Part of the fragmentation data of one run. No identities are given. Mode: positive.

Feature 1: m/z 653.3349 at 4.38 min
++++ [50-100%]: 653.336
++ [5-20%]: 447.166
+ [0-5%]: 59.064,149.135,184.078,241.066,245.089,353.186,367.336,368.339,369.365,370.356,380.208,383.200,383.316,383.336,391.094,391.112,400.322,478.356,558.422,635.418,635.470,636.470,636.493,651.242

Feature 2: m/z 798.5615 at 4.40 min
++++ [50-100%]: 780.552,798.560
+++ [20-50%]: 184.073,391.284
+ [0-5%]: 149.023,167.033,279.160,615.486,739.479

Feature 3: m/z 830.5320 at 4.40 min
++++ [50-100%]: 830.544
+++ [20-50%]: 812.525
++ [5-20%]: 184.072,772.549
+ [0-5%]: 647.527,780.544,795.553,796.557,798.556,812.603,813.565

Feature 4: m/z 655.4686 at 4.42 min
++++ [50-100%]: 582.241,638.303,655.460
+++ [20-50%]: 369.355,370.358,383.331,638.433
++ [5-20%]: 287.135,449.146,466.347,494.386,581.246,637.479,638.268
+ [0-5%]: 59.064,337.018,393.101,488.333

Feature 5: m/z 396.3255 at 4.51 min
++++ [50-100%]: 59.063,396.326
++ [5-20%]: 149.023,162.091,338.342,379.213
+ [0-5%]: 101.061,249.077,261.148,321.314,379.304

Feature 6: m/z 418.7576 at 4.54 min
++++ [50-100%]: 341.180,418.760
+++ [20-50%]: 184.074,359.193,360.338,383.323,401.338
++ [5-20%]: 157.095,162.947,197.127,295.184,333.172,365.320,401.319,409.763
+ [0-5%]: 355.295,377.203

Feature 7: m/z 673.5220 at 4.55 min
++++ [50-100%]: 673.521
+++ [20-50%]: 184.072
++ [5-20%]: 336.327,369.344
+ [0-5%]: 124.999,184.096,319.289,335.116,336.214,338.329,367.338,370.355,494.397,656.451

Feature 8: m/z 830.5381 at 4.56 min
++++ [50-100%]: 830.541
++ [5-20%]: 184.073,812.521
+ [0-5%]: 478.328,647.519,770.491,771.504,772.517,772.542,795.558,798.553,812.595,813.639,818.578,827.877

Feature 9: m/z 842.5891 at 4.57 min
++++ [50-100%]: 842.589
+++ [20-50%]: 824.577
++ [5-20%]: 184.073,806.568
+ [0-5%]: 672.459

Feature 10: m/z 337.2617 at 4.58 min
++++ [50-100%]: 337.257
++ [5-20%]: 279.094
+ [0-5%]: 157.018

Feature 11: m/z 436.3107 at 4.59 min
++++ [50-100%]: 376.288,436.306
+++ [20-50%]: 394.297
++ [5-20%]: 149.024
+ [0-5%]: 71.089,98.977,127.149,333.162,374.270,374.287,390.286,391.280,401.264,406.256,418.340,419.168,419.274,419.316

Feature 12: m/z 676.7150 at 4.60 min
++++ [50-100%]: 338.341,339.345
++ [5-20%]: 303.303,321.314,322.318
+ [0-5%]: 304.307

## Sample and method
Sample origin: Rattus norvegicus
This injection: genotype: low capacity runner; feeding state: Fast; method: reversed phase LC-QTOF; material: plasma; time: 52 weeks of diet; treatment: ad libitum feeding
Data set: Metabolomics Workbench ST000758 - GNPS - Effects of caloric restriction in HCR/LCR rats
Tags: Metabolomics Workbench, ST000758, MS analysis
Repository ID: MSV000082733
